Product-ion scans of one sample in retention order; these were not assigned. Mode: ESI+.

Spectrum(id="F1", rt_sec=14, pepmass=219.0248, msms=[(119.0334,108),(136.0602,125),(148.0602,999),(149.0627,62),(160.0600,583),(161.0626,43),(162.0756,42),(185.0805,45),(186.0763,39),(202.1072,162)])

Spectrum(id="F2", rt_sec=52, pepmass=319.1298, msms=[(160.0779,110),(211.0851,999),(212.0874,103),(229.0950,145),(230.1026,132),(257.0924,332),(283.1028,102),(301.1155,803),(302.1249,174),(319.1293,273)])

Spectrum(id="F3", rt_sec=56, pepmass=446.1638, msms=[(203.0218,61),(221.0355,32),(347.0933,247),(374.1049,57),(419.1537,769),(420.1568,191),(421.1665,38),(446.1641,999)])

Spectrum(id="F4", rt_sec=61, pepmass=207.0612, msms=[(115.0522,168),(117.0558,222),(118.0635,999),(119.0685,178),(130.0632,179),(132.0793,243),(142.0631,191),(143.0712,445),(144.0788,457),(146.0588,706)])

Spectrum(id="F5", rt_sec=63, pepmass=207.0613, msms=[(115.0521,237),(117.0552,232),(118.0636,999),(132.0787,401),(142.0630,320),(143.0703,451),(144.0778,436),(146.0588,755),(147.0627,199),(170.0596,172)])

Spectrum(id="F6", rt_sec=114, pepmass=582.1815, msms=[(151.0366,155),(165.0586,29),(181.0528,28),(193.0482,57),(283.1528,31),(303.0854,999),(304.0870,202),(305.0949,37)])

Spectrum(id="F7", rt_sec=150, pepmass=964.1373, msms=[(226.9531,62),(343.1150,192),(344.1117,47),(644.0093,999),(645.0120,207),(646.0091,45)])

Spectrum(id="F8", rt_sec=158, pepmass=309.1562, msms=[(129.0238,411),(151.0371,258),(173.0497,233),(181.0473,649),(225.0744,638),(231.0631,328),(232.0646,96),(260.0641,200),(275.0894,999),(276.0923,139)])

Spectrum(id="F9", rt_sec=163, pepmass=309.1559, msms=[(129.0237,528),(151.0374,219),(173.0506,207),(181.0474,700),(225.0743,692),(231.0636,420),(242.0536,101),(260.0669,183),(275.0895,999),(276.0937,144)])

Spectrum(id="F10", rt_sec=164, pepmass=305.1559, msms=[(122.0354,105),(129.0242,74),(137.0579,999),(138.0607,89),(153.0655,38),(181.0509,111),(225.0743,70),(231.0644,51),(275.0884,100),(305.1557,370)])

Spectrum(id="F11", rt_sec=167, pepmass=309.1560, msms=[(129.0244,433),(151.0372,296),(173.0504,211),(181.0479,755),(225.0740,699),(231.0639,363),(242.0567,92),(260.0663,200),(275.0900,999),(276.0937,150)])

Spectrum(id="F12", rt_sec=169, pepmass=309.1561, msms=[(129.0244,425),(151.0372,258),(173.0506,214),(181.0480,753),(225.0743,778),(231.0638,316),(242.0555,95),(260.0671,233),(275.0900,999),(276.0936,148)])

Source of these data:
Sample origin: Homo sapiens
Mass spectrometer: maXis
Study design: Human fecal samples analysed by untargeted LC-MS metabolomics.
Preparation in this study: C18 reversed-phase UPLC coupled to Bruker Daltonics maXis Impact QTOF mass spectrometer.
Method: C18 reversed-phase UPLC, Bruker maXis Impact QTOF
Material: feces
Project: ONR - Human- QTOF
